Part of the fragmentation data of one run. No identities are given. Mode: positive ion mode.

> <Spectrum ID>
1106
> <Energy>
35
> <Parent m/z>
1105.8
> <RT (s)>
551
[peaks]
[1027.9]=1.000
$$$$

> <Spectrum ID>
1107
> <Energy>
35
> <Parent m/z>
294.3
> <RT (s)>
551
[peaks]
[172.8]=0.025
[249.0]=1.000
[253.0]=0.029
[253.9]=0.015
[276.1]=0.038
[277.2]=0.011
$$$$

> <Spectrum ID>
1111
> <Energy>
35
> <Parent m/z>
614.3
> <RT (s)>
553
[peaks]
[306.3]=0.281
[308.6]=0.472
[414.3]=0.134
[552.9]=0.147
[555.0]=0.393
[568.1]=0.108
[575.9]=0.126
[583.1]=0.388
[584.2]=0.915
[585.0]=0.266
[586.2]=0.347
[596.1]=0.504
[599.1]=1.000
$$$$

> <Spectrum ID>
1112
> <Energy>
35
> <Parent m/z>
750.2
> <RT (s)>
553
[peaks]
[618.4]=0.208
[628.7]=0.167
[652.6]=0.180
[714.7]=0.220
[719.5]=1.000
[750.1]=0.428
$$$$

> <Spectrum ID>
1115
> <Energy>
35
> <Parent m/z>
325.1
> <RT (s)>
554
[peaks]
[212.0]=0.033
[268.2]=1.000
[269.2]=0.233
[289.1]=0.013
$$$$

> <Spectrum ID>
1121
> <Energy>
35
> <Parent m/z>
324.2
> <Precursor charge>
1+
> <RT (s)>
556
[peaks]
[212.0]=0.029
[268.1]=1.000
$$$$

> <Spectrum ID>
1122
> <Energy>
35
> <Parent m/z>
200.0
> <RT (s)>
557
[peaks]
[82.1]=0.013
[84.0]=0.018
[95.9]=0.011
[96.9]=0.015
[98.0]=0.024
[108.0]=0.014
[122.1]=0.014
[158.9]=1.000
[163.9]=0.012
[176.7]=0.012
[179.2]=0.014
[182.0]=0.045
$$$$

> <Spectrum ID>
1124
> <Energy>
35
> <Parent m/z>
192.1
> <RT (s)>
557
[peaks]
[99.9]=0.052
[107.8]=0.055
[116.0]=0.046
[118.9]=0.354
[136.0]=0.212
[146.4]=0.127
[147.2]=0.122
[149.8]=0.142
[150.9]=1.000
[156.1]=0.396
[162.0]=0.084
[164.0]=0.407
[165.0]=0.182
[168.5]=0.117
[169.1]=0.093
[171.2]=0.828
[172.2]=0.038
[174.0]=0.501
[175.0]=0.127
[176.8]=0.416
[179.9]=0.714
[182.9]=0.251
$$$$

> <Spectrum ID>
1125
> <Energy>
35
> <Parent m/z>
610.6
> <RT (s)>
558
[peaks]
[355.0]=0.072
[356.2]=0.073
[427.0]=0.050
[497.0]=0.025
[545.8]=0.031
[551.2]=0.073
[553.1]=0.057
[564.2]=0.084
[592.4]=0.135
[594.2]=1.000
[594.8]=0.044
$$$$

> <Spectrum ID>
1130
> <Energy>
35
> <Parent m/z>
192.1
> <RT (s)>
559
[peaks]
[86.1]=0.046
[119.0]=0.253
[136.0]=0.140
[146.0]=0.078
[148.1]=0.032
[150.2]=0.174
[150.9]=1.000
[156.1]=0.582
[162.0]=0.047
[163.8]=0.583
[168.1]=0.135
[168.8]=0.221
[171.2]=0.737
[172.0]=0.044
[172.8]=0.035
[173.8]=0.176
[175.1]=0.046
[177.0]=0.044
[180.0]=0.609
[182.3]=0.055
[183.2]=0.129
[192.1]=0.088
$$$$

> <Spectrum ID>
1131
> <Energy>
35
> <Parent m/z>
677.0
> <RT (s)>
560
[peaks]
[425.0]=0.225
[558.7]=0.826
[582.5]=0.818
[595.6]=0.469
[625.5]=0.550
[628.8]=0.118
[631.4]=0.907
[635.2]=0.307
[648.7]=0.448
[653.8]=1.000
[654.9]=0.503
$$$$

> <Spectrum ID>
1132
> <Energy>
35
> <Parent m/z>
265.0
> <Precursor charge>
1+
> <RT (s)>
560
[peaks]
[223.9]=1.000
[241.8]=0.211
$$$$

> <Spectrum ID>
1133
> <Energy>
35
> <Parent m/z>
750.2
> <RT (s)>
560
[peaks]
[331.2]=0.240
[419.3]=0.198
[591.0]=0.150
[635.9]=0.117
[644.6]=0.282
[703.9]=0.080
[704.9]=0.488
[705.5]=0.199
[713.3]=0.322
[726.8]=1.000
[736.0]=0.521
[740.5]=0.179
[744.1]=0.146
[750.3]=0.241
$$$$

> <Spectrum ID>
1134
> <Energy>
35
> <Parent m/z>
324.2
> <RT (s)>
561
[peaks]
[212.1]=0.029
[268.2]=1.000
[279.2]=0.011
$$$$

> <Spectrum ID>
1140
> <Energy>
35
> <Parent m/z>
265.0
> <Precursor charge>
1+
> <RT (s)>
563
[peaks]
[223.9]=1.000
[241.7]=0.212
$$$$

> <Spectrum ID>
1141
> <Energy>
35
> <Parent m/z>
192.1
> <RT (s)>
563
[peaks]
[92.9]=0.036
[118.8]=0.163
[121.0]=0.051
[136.0]=0.180
[145.9]=0.063
[147.8]=0.130
[148.8]=0.036
[150.0]=0.077
[151.0]=0.537
[156.1]=1.000
[159.0]=0.033
[162.7]=0.050
[164.0]=0.948
[168.6]=0.169
[171.1]=0.609
[172.4]=0.108
[174.1]=0.171
[175.0]=0.054
[177.1]=0.049
[180.1]=0.364
[180.9]=0.167
[183.5]=0.045
$$$$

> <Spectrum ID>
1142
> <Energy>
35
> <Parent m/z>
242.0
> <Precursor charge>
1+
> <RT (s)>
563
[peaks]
[182.9]=0.281
[196.0]=0.161
[200.1]=0.016
[200.9]=0.231
[213.9]=0.040
[218.8]=0.034
[224.0]=1.000
[241.8]=0.104
$$$$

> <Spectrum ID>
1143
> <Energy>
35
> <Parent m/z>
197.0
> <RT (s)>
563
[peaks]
[104.9]=0.498
[124.0]=0.070
[138.0]=0.220
[139.0]=0.318
[140.0]=0.312
[141.0]=0.322
[151.0]=0.604
[153.1]=0.508
[155.0]=0.210
[155.9]=0.683
[161.0]=0.185
[166.9]=0.073
[168.9]=0.544
[174.0]=0.089
[175.3]=0.182
[176.4]=0.388
[179.0]=1.000
[180.2]=0.066
[184.2]=0.064
[185.0]=0.163
[186.5]=0.133
[187.1]=0.066
$$$$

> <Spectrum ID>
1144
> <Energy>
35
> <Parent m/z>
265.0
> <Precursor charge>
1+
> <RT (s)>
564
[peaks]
[225.8]=1.000
[243.7]=0.215
$$$$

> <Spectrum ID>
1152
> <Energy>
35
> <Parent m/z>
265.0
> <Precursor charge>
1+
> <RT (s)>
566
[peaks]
[223.9]=1.000
[241.7]=0.195
$$$$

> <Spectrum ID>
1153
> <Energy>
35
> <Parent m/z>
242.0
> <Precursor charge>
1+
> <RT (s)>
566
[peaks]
[182.9]=0.427
[196.0]=0.205
[200.9]=0.431
[213.9]=0.059
[218.8]=0.049
[223.9]=1.000
[241.8]=0.066
$$$$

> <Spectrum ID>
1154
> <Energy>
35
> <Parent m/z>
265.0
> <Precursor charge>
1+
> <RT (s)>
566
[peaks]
[225.9]=1.000
[243.7]=0.204
$$$$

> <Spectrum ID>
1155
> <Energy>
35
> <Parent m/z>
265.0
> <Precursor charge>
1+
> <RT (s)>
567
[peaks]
[224.1]=0.138
[224.9]=1.000
[242.1]=0.042
[242.8]=0.194
$$$$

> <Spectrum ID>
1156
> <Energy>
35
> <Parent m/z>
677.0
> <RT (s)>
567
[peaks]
[328.8]=0.688
[399.0]=0.213
[531.1]=0.170
[540.7]=0.372
[544.1]=0.125
[561.1]=0.134
[562.3]=1.000
[563.2]=0.840
[579.7]=0.276
[581.9]=0.117
[596.6]=0.288
[603.2]=0.114
[603.9]=0.504
[605.5]=0.605
[610.7]=0.177
[630.5]=0.315
[634.3]=0.154
[648.5]=0.125
[653.0]=0.651
[654.4]=0.420
[656.4]=0.879
[667.7]=0.127
$$$$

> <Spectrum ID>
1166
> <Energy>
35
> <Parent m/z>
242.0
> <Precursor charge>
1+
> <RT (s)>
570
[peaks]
[182.9]=0.279
[195.9]=0.131
[200.9]=0.298
[213.9]=0.058
[218.9]=0.023
[223.9]=1.000
[241.8]=0.120
$$$$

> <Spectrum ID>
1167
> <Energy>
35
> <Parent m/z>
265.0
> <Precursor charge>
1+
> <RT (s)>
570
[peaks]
[224.0]=0.092
[224.9]=1.000
[241.9]=0.034
[242.9]=0.189
$$$$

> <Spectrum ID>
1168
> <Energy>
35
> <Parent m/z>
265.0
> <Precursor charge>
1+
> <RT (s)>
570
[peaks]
[225.9]=1.000
[243.8]=0.213
$$$$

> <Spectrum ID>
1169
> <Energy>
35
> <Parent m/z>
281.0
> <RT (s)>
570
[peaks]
[110.9]=0.037
[147.1]=0.032
[166.9]=0.060
[182.7]=0.032
[206.5]=0.037
[221.1]=0.033
[222.9]=0.052
[234.9]=0.387
[236.9]=0.237
[239.8]=0.263
[243.3]=0.037
[244.9]=0.042
[251.0]=0.056
[252.9]=0.134
[253.9]=0.031
[263.0]=0.318
[265.0]=1.000
[266.9]=0.039
[269.0]=0.068
[270.9]=0.031
[278.0]=0.048
[281.0]=0.042
$$$$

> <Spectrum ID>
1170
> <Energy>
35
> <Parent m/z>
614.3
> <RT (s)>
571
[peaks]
[307.4]=0.011
[385.0]=0.017
[499.2]=0.041
[500.2]=0.028
[501.1]=0.018
[519.2]=0.011
[539.9]=0.013
[550.1]=0.012
[557.4]=0.016
[558.6]=0.017
[566.3]=0.015
[567.9]=1.000
[568.9]=0.331
[583.6]=0.017
[584.7]=0.127
[585.4]=0.488
[586.2]=0.101
[586.9]=0.046
[596.0]=0.013
$$$$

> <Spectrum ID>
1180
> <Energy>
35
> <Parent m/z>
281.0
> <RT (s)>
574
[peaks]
[123.0]=0.020
[128.2]=0.017
[143.1]=0.018
[156.0]=0.024
[166.9]=0.031
[187.0]=0.026
[193.2]=0.020
[195.0]=0.029
[207.2]=0.017
[223.1]=0.030
[233.5]=0.021
[235.1]=0.069
[237.1]=0.091
[239.8]=1.000
[250.9]=0.022
[252.6]=0.056
[253.3]=0.055
[257.4]=0.089
[258.2]=0.029
[262.0]=0.030
[263.0]=0.149
[265.1]=0.356
$$$$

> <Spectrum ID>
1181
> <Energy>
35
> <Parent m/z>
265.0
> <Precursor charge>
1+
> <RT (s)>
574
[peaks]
[224.1]=0.112
[224.9]=1.000
[242.6]=0.240
$$$$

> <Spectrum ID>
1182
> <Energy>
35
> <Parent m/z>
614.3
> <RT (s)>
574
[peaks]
[485.2]=0.011
[498.9]=0.013
[499.8]=0.023
[500.9]=0.025
[517.4]=0.015
[541.0]=0.013
[558.1]=0.014
[567.9]=1.000
[569.0]=0.145
[583.3]=0.012
[584.6]=0.116
[585.4]=0.361
[586.6]=0.092
[595.6]=0.019
$$$$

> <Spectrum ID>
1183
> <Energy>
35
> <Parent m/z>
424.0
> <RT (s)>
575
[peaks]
[308.3]=0.015
[308.9]=0.175
[310.0]=0.380
[310.9]=0.265
[326.8]=0.068
[327.7]=0.100
[328.7]=0.074
[350.9]=0.082
[351.6]=0.014
[353.0]=0.022
[369.1]=0.038
[377.2]=0.062
[378.1]=0.079
[379.8]=0.013
[381.0]=0.071
[382.9]=1.000
[395.9]=0.047
[399.9]=0.108
[400.6]=0.300
[403.1]=0.016
[405.3]=0.030
[413.7]=0.022
$$$$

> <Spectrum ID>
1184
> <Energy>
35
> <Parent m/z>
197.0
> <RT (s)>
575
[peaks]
[98.9]=0.048
[104.9]=0.078
[110.7]=0.064
[118.8]=0.096
[122.7]=0.046
[133.2]=0.077
[134.9]=0.046
[140.1]=0.073
[141.1]=0.096
[144.2]=0.070
[150.9]=1.000
[152.9]=0.400
[154.9]=0.076
[155.9]=0.768
[168.9]=0.328
[174.0]=0.066
[175.4]=0.104
[176.4]=0.378
[177.1]=0.093
[178.8]=0.384
[186.4]=0.044
[188.1]=0.115
$$$$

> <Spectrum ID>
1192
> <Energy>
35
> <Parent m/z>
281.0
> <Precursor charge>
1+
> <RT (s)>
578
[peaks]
[155.0]=0.022
[208.1]=0.010
[223.3]=0.041
[235.0]=0.068
[237.1]=0.068
[239.9]=1.000
[245.3]=0.021
[249.0]=0.017
[251.0]=0.027
[252.9]=0.073
[257.3]=0.077
[257.9]=0.038
[263.0]=0.054
[265.0]=0.166
[266.2]=0.014
$$$$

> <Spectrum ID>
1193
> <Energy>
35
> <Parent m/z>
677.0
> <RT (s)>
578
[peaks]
[522.8]=0.091
[523.9]=0.163
[530.9]=0.325
[547.0]=0.129
[560.9]=0.239
[561.9]=0.264
[562.9]=1.000
[564.0]=0.142
[580.4]=0.130
[581.1]=0.097
[603.9]=0.406
[622.0]=0.078
[628.8]=0.101
[630.1]=0.128
[630.8]=0.397
[635.3]=0.149
[645.4]=0.144
[646.8]=0.097
[648.9]=0.151
[651.2]=0.095
[658.9]=0.261
[667.8]=0.217
$$$$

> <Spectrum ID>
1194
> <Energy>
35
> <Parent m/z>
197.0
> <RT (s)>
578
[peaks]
[84.7]=0.081
[105.0]=0.100
[119.0]=0.059
[123.0]=0.057
[139.0]=0.121
[140.0]=0.092
[140.9]=0.126
[150.9]=1.000
[152.9]=0.247
[154.4]=0.064
[155.1]=0.120
[155.9]=0.524
[168.9]=0.429
[174.0]=0.111
[175.0]=0.156
[175.9]=0.128
[176.6]=0.255
[179.0]=0.269
[185.4]=0.252
[194.3]=0.041
[194.9]=0.045
[197.3]=0.048
$$$$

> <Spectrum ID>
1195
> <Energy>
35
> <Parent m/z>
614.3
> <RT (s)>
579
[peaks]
[215.0]=0.019
[307.0]=0.013
[468.9]=0.014
[498.1]=0.016
[499.1]=0.014
[500.0]=0.029
[500.9]=0.032
[540.4]=0.010
[558.0]=0.020
[558.8]=0.014
[567.9]=1.000
[569.0]=0.183
[571.2]=0.013
[573.0]=0.018
[584.7]=0.253
[585.5]=0.208
[586.5]=0.058
[587.1]=0.042
[595.9]=0.017
[603.9]=0.014
$$$$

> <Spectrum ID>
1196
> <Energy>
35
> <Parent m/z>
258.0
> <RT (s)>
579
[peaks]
[131.3]=0.015
[131.9]=0.022
[142.9]=0.017
[149.0]=0.022
[185.1]=0.025
[199.0]=1.000
[201.0]=0.015
[212.0]=0.112
[212.9]=0.063
[213.9]=0.035
[214.9]=0.056
[216.8]=0.732
[225.0]=0.030
[228.5]=0.019
[229.9]=0.037
[234.8]=0.117
[235.9]=0.031
[237.1]=0.022
[238.3]=0.016
[240.0]=0.138
[247.7]=0.022
[257.9]=0.042
$$$$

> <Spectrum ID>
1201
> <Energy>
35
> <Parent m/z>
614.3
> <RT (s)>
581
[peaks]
[284.1]=0.017
[307.6]=0.019
[426.2]=0.017
[470.1]=0.021
[499.4]=0.014
[500.2]=0.039
[500.9]=0.111
[518.0]=0.034
[524.1]=0.020
[540.0]=0.047
[541.2]=0.036
[566.6]=0.028
[567.8]=1.000
[568.9]=0.260
[571.0]=0.015
[579.1]=0.013
[583.3]=0.017
[584.4]=0.056
[585.4]=0.258
[586.0]=0.122
[586.7]=0.092
[595.9]=0.085
$$$$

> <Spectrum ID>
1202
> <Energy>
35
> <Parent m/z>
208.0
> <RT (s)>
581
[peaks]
[105.9]=0.029
[124.0]=0.048
[132.8]=0.029
[137.9]=0.181
[144.7]=0.037
[146.0]=0.057
[151.0]=0.048
[154.7]=0.022
[162.1]=0.085
[163.0]=0.033
[163.9]=0.174
[167.0]=1.000
[176.1]=0.034
[180.0]=0.131
[181.7]=0.103
[185.0]=0.418
[187.1]=0.045
[190.0]=0.208
[192.0]=0.090
[195.6]=0.130
[196.4]=0.061
[198.7]=0.040
$$$$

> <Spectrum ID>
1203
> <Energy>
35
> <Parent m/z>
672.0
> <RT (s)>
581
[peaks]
[253.0]=0.041
[267.0]=0.028
[314.9]=0.039
[428.0]=0.022
[444.1]=0.090
[525.8]=0.066
[526.9]=0.072
[556.8]=0.450
[557.9]=1.000
[559.0]=0.165
[590.4]=0.020
[598.0]=0.015
[599.0]=0.023
[607.0]=0.032
[610.3]=0.016
[615.1]=0.015
[624.6]=0.052
[625.8]=0.173
[639.0]=0.017
[645.1]=0.017
[645.7]=0.037
[654.1]=0.095
$$$$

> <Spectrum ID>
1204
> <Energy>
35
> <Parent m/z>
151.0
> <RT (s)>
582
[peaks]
[109.8]=1.000
[127.9]=0.051
[130.3]=0.016
[139.3]=0.012
$$$$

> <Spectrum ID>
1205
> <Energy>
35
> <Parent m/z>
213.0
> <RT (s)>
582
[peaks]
[108.7]=0.068
[127.2]=0.049
[138.9]=0.062
[142.9]=0.077
[148.9]=0.448
[152.9]=0.048
[154.9]=0.304
[156.8]=0.089
[164.9]=0.170
[167.0]=0.624
[169.0]=0.201
[169.8]=0.152
[171.0]=0.097
[171.9]=0.164
[177.1]=0.130
[183.0]=0.598
[184.9]=0.260
[190.0]=0.052
[194.9]=1.000
[200.6]=0.042
[203.1]=0.037
[212.7]=0.091
$$$$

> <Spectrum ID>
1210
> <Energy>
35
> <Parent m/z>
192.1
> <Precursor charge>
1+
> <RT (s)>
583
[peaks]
[105.0]=0.061
[107.0]=0.049
[113.8]=0.045
[119.1]=0.185
[135.8]=0.069
[146.0]=0.033
[148.1]=0.167
[150.0]=0.151
[150.9]=0.594
[155.9]=1.000
[156.6]=0.148
[163.9]=0.304
[164.8]=0.036
[169.0]=0.138
[171.1]=0.818
[171.9]=0.226
[174.0]=0.094
[174.9]=0.136
[176.8]=0.047
[179.8]=0.304
[180.7]=0.091
[183.6]=0.065
$$$$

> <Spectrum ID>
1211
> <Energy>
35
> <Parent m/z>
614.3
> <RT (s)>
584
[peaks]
[307.4]=0.089
[384.9]=0.040
[386.0]=0.053
[429.2]=0.053
[457.3]=0.052
[498.0]=0.072
[498.8]=0.084
[500.7]=0.122
[510.6]=0.047
[539.7]=0.158
[550.2]=0.038
[557.5]=0.089
[567.9]=1.000
[569.0]=0.576
[582.3]=0.049
[583.6]=0.119
[585.3]=0.331
[586.2]=0.160
[588.2]=0.046
[589.1]=0.042
[596.0]=0.068
[604.6]=0.039
$$$$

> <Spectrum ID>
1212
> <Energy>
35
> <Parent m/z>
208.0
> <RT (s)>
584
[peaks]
[88.8]=0.018
[133.1]=0.063
[134.0]=0.036
[136.0]=0.023
[137.0]=0.032
[137.8]=0.036
[145.9]=0.043
[151.0]=0.083
[152.1]=0.144
[160.0]=0.021
[162.1]=0.071
[163.9]=0.035
[166.9]=1.000
[168.0]=0.015
[170.0]=0.023
[179.6]=0.015
[184.8]=0.133
[187.4]=0.157
[189.9]=0.113
[194.1]=0.016
[196.0]=0.119
[198.8]=0.041
$$$$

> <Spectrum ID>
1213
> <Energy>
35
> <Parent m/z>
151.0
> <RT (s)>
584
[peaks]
[109.8]=1.000
[127.8]=0.049
[130.4]=0.020
$$$$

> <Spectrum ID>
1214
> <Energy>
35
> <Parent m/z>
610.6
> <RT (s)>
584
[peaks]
[267.1]=0.247
[355.2]=0.119
[461.0]=0.110
[494.3]=0.134
[495.0]=0.164
[495.9]=0.114
[497.1]=0.072
[508.7]=0.075
[512.1]=0.091
[514.9]=0.328
[536.0]=0.107
[536.8]=0.179
[564.3]=0.616
[565.1]=1.000
[567.0]=0.178
[581.0]=0.094
[582.2]=0.201
[583.0]=0.089
[588.1]=0.073
[592.4]=0.087
[594.5]=0.178
[595.2]=0.282
$$$$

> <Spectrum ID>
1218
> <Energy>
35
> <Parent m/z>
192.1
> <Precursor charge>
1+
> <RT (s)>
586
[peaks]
[68.9]=0.057
[106.9]=0.067
[115.2]=0.137
[119.0]=0.557
[135.9]=0.073
[143.9]=0.112
[145.9]=0.108
[146.9]=0.053
[147.7]=0.057
[149.9]=0.258
[150.8]=0.617
[156.0]=1.000
[164.0]=0.882
[165.0]=0.072
[168.8]=0.116
[170.8]=0.261
[171.5]=0.370
[172.7]=0.226
[173.9]=0.286
[180.2]=0.662
[182.8]=0.117
[192.0]=0.178
$$$$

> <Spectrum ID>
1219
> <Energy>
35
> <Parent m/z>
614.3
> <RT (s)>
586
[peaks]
[271.2]=0.035
[310.1]=0.038
[385.2]=0.039
[426.0]=0.061
[427.3]=0.074
[476.9]=0.095
[500.8]=0.134
[527.0]=0.054
[540.0]=0.210
[543.0]=0.127
[567.8]=1.000
[569.1]=0.575
[573.3]=0.128
[581.8]=0.064
[584.4]=0.129
[585.4]=0.163
[587.0]=0.091
[591.1]=0.180
[591.7]=0.042
[596.8]=0.125
[599.8]=0.101
[609.4]=0.078
$$$$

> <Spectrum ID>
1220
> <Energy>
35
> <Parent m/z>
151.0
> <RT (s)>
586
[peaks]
[109.8]=1.000
[127.9]=0.056
[130.4]=0.028
[139.3]=0.015
$$$$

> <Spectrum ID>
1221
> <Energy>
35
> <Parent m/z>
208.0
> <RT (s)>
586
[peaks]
[88.7]=0.040
[89.9]=0.036
[122.9]=0.029
[133.1]=0.062
[134.0]=0.049
[137.9]=0.037
[146.3]=0.044
[151.1]=0.203
[151.9]=0.092
[160.8]=0.025
[162.0]=0.095
[164.9]=0.033
[166.9]=1.000
[179.5]=0.026
[180.2]=0.042
[184.9]=0.207
[187.0]=0.144
[189.9]=0.209
[196.2]=0.068
[198.8]=0.058
[206.0]=0.025
[208.0]=0.024
$$$$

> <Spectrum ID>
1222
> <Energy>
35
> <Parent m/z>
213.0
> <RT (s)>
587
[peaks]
[68.8]=0.051
[87.9]=0.073
[121.0]=0.051
[127.1]=0.127
[137.0]=0.048
[143.0]=0.038
[148.9]=0.239
[153.3]=0.071
[154.9]=0.084
[165.0]=0.150
[166.8]=1.000
[168.9]=0.244
[171.0]=0.122
[171.9]=0.228
[177.1]=0.125
[183.0]=0.555
[185.0]=0.270
[189.7]=0.123
[192.4]=0.105
[195.0]=0.959
[200.7]=0.047
[212.7]=0.095
$$$$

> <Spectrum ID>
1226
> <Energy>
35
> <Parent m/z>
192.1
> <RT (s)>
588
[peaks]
[105.0]=0.031
[108.1]=0.026
[117.1]=0.029
[119.0]=0.302
[126.0]=0.030
[136.0]=0.099
[143.8]=0.059
[146.0]=0.038
[149.9]=0.311
[150.9]=1.000
[156.1]=0.567
[162.3]=0.054
[164.0]=0.526
[164.9]=0.043
[169.0]=0.088
[171.4]=0.397
[172.9]=0.128
[174.0]=0.176
[177.9]=0.055
[179.8]=0.130
[180.5]=0.199
[183.1]=0.069
$$$$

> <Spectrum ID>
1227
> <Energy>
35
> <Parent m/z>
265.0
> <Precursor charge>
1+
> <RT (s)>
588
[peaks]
[223.9]=1.000
[241.8]=0.223
[247.1]=0.010
$$$$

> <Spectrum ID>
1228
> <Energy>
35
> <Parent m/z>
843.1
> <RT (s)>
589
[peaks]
[638.8]=0.055
[797.1]=0.055
[812.6]=0.185
[814.3]=1.000
[828.0]=0.195
[834.0]=0.223
$$$$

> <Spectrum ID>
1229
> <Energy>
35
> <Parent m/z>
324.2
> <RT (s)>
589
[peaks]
[212.1]=0.031
[268.1]=1.000
[279.0]=0.014
$$$$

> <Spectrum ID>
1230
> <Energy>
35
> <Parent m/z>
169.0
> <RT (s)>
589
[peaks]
[108.9]=0.032
[122.9]=0.016
[127.9]=1.000
[141.0]=0.015
[145.8]=0.062
[148.5]=0.014
[150.8]=0.051
$$$$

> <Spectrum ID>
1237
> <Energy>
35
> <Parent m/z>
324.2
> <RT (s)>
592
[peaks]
[212.1]=0.030
[268.1]=1.000
$$$$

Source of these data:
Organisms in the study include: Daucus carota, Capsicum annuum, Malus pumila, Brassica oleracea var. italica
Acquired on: LTQ-FT (Thermo Fisher Scientific)
This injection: isolate: KDRI2022_SE62_KP001; organism: Malus pumila; tissue: fruit
Project: LC-MS analysis of 15 vegetables and fruits
